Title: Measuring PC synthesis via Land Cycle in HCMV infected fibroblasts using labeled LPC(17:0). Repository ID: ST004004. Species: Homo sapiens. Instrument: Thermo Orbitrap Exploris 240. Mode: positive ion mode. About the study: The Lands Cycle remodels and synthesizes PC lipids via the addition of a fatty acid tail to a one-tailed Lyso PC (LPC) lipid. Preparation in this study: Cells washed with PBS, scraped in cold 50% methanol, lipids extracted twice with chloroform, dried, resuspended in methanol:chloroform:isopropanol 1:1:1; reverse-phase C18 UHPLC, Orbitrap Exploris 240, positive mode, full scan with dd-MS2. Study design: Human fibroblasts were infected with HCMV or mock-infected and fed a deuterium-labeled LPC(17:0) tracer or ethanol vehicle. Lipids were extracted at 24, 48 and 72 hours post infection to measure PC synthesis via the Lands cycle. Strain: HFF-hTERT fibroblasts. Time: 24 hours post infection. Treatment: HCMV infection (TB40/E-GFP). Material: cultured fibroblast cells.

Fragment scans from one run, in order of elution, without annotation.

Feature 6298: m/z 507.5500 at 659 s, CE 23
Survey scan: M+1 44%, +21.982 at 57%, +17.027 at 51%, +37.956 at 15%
#Product m/z	norm. int. (%)
507.549	100
97.101	18
57.070	15
71.086	12
111.117	11
83.086	10
250.767	7
112.954	6
371.164	6
270.748	6
132.925	6
85.101	6
171.034	6
66.033	5
84.022	5

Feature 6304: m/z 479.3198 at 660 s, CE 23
#Product m/z	norm. int. (%)
139.605	100
343.536	99
90.360	98
117.221	98
314.496	95
63.389	94
53.862	92
67.380	92
278.392	87
158.235	87
101.828	85
112.618	79

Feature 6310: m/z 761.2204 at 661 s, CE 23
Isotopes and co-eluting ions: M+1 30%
#Product m/z	norm. int. (%)
184.073	100
299.062	15
300.063	13
506.105	8
505.106	7
432.086	6
301.060	6
698.641	5
418.038	5
726.845	4
177.017	4
430.087	4

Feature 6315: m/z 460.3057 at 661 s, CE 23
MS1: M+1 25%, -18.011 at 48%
#Product m/z	norm. int. (%)
345.923	100
100.014	92
131.056	91
319.049	86

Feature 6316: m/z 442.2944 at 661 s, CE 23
#Product m/z	norm. int. (%)
442.298	100
104.927	19
339.096	19
57.074	18

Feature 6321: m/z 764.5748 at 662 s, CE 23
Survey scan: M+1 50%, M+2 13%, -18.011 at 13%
#Product m/z	norm. int. (%)
184.073	100
102.128	98
664.455	20
103.131	15
277.157	12
327.654	12
529.222	11
675.180	11
535.024	10
260.969	10
156.878	10

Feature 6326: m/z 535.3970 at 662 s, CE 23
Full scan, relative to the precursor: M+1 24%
#Product m/z	norm. int. (%)
535.396	100
299.062	5
281.051	2
415.037	2
368.012	2
509.056	2
323.167	2
233.789	1
363.733	1
163.192	1

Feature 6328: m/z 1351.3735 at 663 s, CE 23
#Product m/z	norm. int. (%)
355.070	100
429.089	65
221.084	63
299.062	58
359.028	38
239.095	37
356.071	30
225.043	27
149.045	26
281.052	20
431.088	20
415.038	18
341.019	16
300.062	16
295.103	15
357.068	15
430.091	14
167.056	14
503.108	13
416.038	12
360.031	10
369.123	10
313.115	9
240.095	9
222.084	8
226.043	8
698.810	8
329.167	7
349.374	6

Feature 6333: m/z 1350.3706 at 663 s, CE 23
#Product m/z	norm. int. (%)
355.070	100
429.088	54
299.062	46
221.084	38
225.043	28
281.051	26
239.095	25
359.027	24
415.037	19
149.045	15
295.103	12
503.106	10
167.056	9
341.017	7
975.749	6
311.099	5
378.156	5
1003.695	5
269.291	5
356.070	5
141.823	5
622.486	5
954.081	5
147.854	5

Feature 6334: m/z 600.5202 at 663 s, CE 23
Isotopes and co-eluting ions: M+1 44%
#Product m/z	norm. int. (%)
326.386	100
313.934	97
194.080	96
137.173	95
242.077	91
223.181	85
270.059	78
248.956	76

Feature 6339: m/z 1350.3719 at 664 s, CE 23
#Product m/z	norm. int. (%)
355.071	100
221.085	80
357.068	74
299.061	67
356.071	60
202.066	47
430.089	38
239.095	37
429.088	35
431.087	33
432.083	31
282.051	31
458.389	30
863.262	30
281.053	30
216.987	28
431.306	27

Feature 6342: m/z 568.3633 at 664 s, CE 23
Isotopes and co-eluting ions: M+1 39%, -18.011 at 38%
#Product m/z	norm. int. (%)
171.080	100
101.116	89
63.089	81

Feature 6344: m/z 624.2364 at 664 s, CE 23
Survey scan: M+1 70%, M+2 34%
#Product m/z	norm. int. (%)
295.103	100
369.123	57
66.964	50
148.976	48
196.058	48
574.721	48
196.121	46

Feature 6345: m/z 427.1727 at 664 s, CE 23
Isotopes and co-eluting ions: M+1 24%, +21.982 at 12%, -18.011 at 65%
#Product m/z	norm. int. (%)
427.173	100
392.651	3
112.149	3
153.873	3
259.164	3
167.042	3
104.858	3
274.958	3
193.868	3
193.831	3

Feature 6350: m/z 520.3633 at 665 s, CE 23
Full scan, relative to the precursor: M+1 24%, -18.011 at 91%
#Product m/z	norm. int. (%)
112.849	100
78.888	93
178.991	91
214.240	90
125.056	87
330.278	87
126.984	84
152.984	73

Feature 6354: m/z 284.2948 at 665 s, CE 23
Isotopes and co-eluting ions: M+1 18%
#Product m/z	norm. int. (%)
284.295	100

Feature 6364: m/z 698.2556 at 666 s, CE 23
#Product m/z	norm. int. (%)
102.128	100
509.456	64
295.103	61
397.333	35
221.084	31
239.095	26
537.486	24
481.423	21
399.961	20
135.855	19
142.109	18

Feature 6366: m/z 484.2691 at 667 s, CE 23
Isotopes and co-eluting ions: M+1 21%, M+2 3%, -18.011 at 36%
#Product m/z	norm. int. (%)
484.275	100
399.179	22
467.354	11
89.059	10
53.977	6
78.879	6

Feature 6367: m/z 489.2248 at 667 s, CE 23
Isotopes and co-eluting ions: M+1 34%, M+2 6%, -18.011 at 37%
#Product m/z	norm. int. (%)
489.225	100
377.188	3
433.252	2
448.451	1
334.739	1
180.161	1
253.865	1
158.818	1
179.812	1
418.998	1
225.028	1

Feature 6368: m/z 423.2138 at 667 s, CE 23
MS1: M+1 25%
#Product m/z	norm. int. (%)
423.214	100
53.967	2
103.480	2
53.439	1
175.760	1
66.214	1
74.097	1
58.794	1
131.611	1

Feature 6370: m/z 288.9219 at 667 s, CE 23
#Product m/z	norm. int. (%)
220.934	100
90.977	47
277.065	37
210.210	30

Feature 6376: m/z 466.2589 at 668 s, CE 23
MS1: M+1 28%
#Product m/z	norm. int. (%)
354.267	100
171.819	99
90.949	91
59.023	89

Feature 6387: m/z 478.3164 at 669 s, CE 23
#Product m/z	norm. int. (%)
331.729	100
417.395	92
265.783	89
72.999	88
50.919	81

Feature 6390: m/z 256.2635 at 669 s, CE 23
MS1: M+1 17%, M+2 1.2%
#Product m/z	norm. int. (%)
256.263	100
256.186	1

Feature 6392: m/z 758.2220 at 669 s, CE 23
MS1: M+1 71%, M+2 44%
#Product m/z	norm. int. (%)
299.062	100
503.107	62
429.089	54
415.036	41
355.070	40
359.029	32
281.051	31
239.095	18
184.073	18
341.018	15
221.084	14
149.045	10
167.056	10
225.043	10
295.104	8
758.223	7
369.123	5
261.788	4
334.930	4

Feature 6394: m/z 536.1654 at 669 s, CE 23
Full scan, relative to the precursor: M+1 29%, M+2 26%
#Product m/z	norm. int. (%)
299.062	100
415.036	49
281.051	46
212.002	43
261.038	40
80.899	38
354.426	38
329.907	35
212.075	35

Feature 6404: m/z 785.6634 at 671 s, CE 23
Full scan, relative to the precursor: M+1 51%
#Product m/z	norm. int. (%)
785.663	100
184.073	5
202.089	4
202.066	3
557.456	3
500.479	3
259.745	2
207.998	2
328.709	2
198.789	2
565.035	2

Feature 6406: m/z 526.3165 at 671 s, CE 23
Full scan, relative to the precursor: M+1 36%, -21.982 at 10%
#Product m/z	norm. int. (%)
441.224	100
327.201	84
130.047	69
133.086	66
89.060	65

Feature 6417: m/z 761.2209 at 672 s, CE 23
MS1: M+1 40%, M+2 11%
#Product m/z	norm. int. (%)
184.073	100
299.062	13
300.063	10
361.025	7
506.105	7
505.108	6
504.108	6
185.077	5
301.059	5
432.086	5
281.052	5
417.035	4

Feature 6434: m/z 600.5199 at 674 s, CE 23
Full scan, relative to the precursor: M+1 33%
#Product m/z	norm. int. (%)
415.255	100
80.106	91
421.481	90
127.995	86
302.020	85
226.122	85
246.785	79

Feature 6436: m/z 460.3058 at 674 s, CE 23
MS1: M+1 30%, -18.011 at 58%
#Product m/z	norm. int. (%)
148.820	100
137.027	93
432.653	84
132.060	84
460.309	84
381.929	81

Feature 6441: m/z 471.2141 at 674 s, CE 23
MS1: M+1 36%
#Product m/z	norm. int. (%)
471.214	100
237.134	6
222.169	5

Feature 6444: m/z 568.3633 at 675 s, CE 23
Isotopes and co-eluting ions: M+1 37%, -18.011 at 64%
#Product m/z	norm. int. (%)
483.272	100
389.768	67
381.061	56
327.980	55
468.218	53
466.225	49
197.091	49

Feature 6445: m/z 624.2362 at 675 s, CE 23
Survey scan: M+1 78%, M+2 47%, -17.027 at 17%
#Product m/z	norm. int. (%)
221.084	100
86.882	91
224.158	89
592.163	89
175.875	88
280.717	86
170.167	82
90.880	79

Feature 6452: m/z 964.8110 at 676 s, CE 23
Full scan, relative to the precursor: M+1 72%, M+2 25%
#Product m/z	norm. int. (%)
102.128	100

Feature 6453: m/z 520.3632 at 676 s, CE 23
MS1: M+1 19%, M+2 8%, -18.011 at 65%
#Product m/z	norm. int. (%)
383.813	100
206.073	97
300.062	95
118.067	93
278.774	92
158.016	91
85.959	88

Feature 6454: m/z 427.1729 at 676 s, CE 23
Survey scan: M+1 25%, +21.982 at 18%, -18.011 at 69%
#Product m/z	norm. int. (%)
427.172	100
241.879	3
113.034	3

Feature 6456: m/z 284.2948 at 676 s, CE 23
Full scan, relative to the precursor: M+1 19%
#Product m/z	norm. int. (%)
284.294	100

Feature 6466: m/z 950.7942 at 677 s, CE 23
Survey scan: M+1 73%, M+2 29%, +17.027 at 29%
#Product m/z	norm. int. (%)
202.089	100
358.375	72
617.484	67
136.012	62
115.150	58
230.984	58

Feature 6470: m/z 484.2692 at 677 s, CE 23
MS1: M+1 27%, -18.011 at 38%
#Product m/z	norm. int. (%)
484.276	100
399.178	16
133.086	15
89.060	9
467.358	8
176.865	8
208.214	8
255.712	7
372.249	6
329.854	6
262.283	6
95.078	6
120.880	6
